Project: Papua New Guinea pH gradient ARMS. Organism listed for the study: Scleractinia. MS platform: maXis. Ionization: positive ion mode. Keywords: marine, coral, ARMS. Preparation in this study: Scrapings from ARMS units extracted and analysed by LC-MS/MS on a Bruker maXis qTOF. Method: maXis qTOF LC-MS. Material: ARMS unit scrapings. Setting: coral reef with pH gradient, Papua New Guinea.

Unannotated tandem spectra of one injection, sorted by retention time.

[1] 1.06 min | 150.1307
strong (>30%): 134.096 135.102
medium (5-30%): 90.907 93.058 105.057 107.074 108.077 116.933 120.083 122.019 124.012 129.168 134.116 134.947 136.106 137.157 146.030
weak (<5%): 135.864

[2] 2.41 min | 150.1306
strong (>30%): 134.094 135.102
medium (5-30%): 116.929 120.080 134.941 136.106 150.128

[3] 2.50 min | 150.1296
strong (>30%): 134.095 135.105
medium (5-30%): 106.065 120.079 135.130

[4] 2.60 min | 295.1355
strong (>30%): 115.961 120.080
medium (5-30%): 116.071 121.081 123.043 130.049 134.944 149.058 158.059 163.024 164.088 165.017 168.980 169.068 173.072 186.085 195.903 268.816

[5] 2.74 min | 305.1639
strong (>30%): 74.012 108.081 120.076 122.060 149.017 154.950 164.073 165.007 176.892 192.956 209.099 222.938 225.056 235.924 250.926 253.059 267.080 290.109

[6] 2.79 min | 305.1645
strong (>30%): 114.057 129.101 140.980 142.982 171.114 175.047 176.887 178.051 184.070 189.064 196.874 197.945 203.905 219.013 226.046 244.913 245.879 303.071

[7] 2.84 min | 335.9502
strong (>30%): 129.103 175.092 333.943
medium (5-30%): 101.071 110.073 124.010 140.145 199.118 210.997 241.923 243.141 245.109 256.002 280.215 280.895 291.908 300.209 330.930

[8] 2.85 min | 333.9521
strong (>30%): 101.070 157.989 170.095 173.130 209.142 210.968 214.944 216.071 224.989 225.995 252.024 257.092 265.077 276.889 294.119 294.143 294.173 300.112

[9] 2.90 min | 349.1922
strong (>30%): 121.063 130.084 141.056 143.119 181.070 182.113 189.012 200.056 205.084 207.892 252.050 258.144 263.983 272.057 272.908 274.020 279.912 302.763

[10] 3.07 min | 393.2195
strong (>30%): 119.047 136.075 141.143 156.076 163.027 182.080 208.144 211.063 218.059 258.908 282.184 304.958 307.072 310.054 314.368 316.018 361.291 386.142

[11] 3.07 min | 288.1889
strong (>30%): 130.064 131.069
medium (5-30%): 97.076 111.060 136.073 139.000 159.092 173.067 175.075 184.108 187.086 201.005 214.087 215.040 216.101 226.132 228.152 229.134

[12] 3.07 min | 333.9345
strong (>30%): 104.056 137.983 152.949 183.075 208.064 212.033 221.962 299.230 315.895 317.892 318.897 331.929
medium (5-30%): 113.026 141.103 191.122 295.048 315.990 316.904
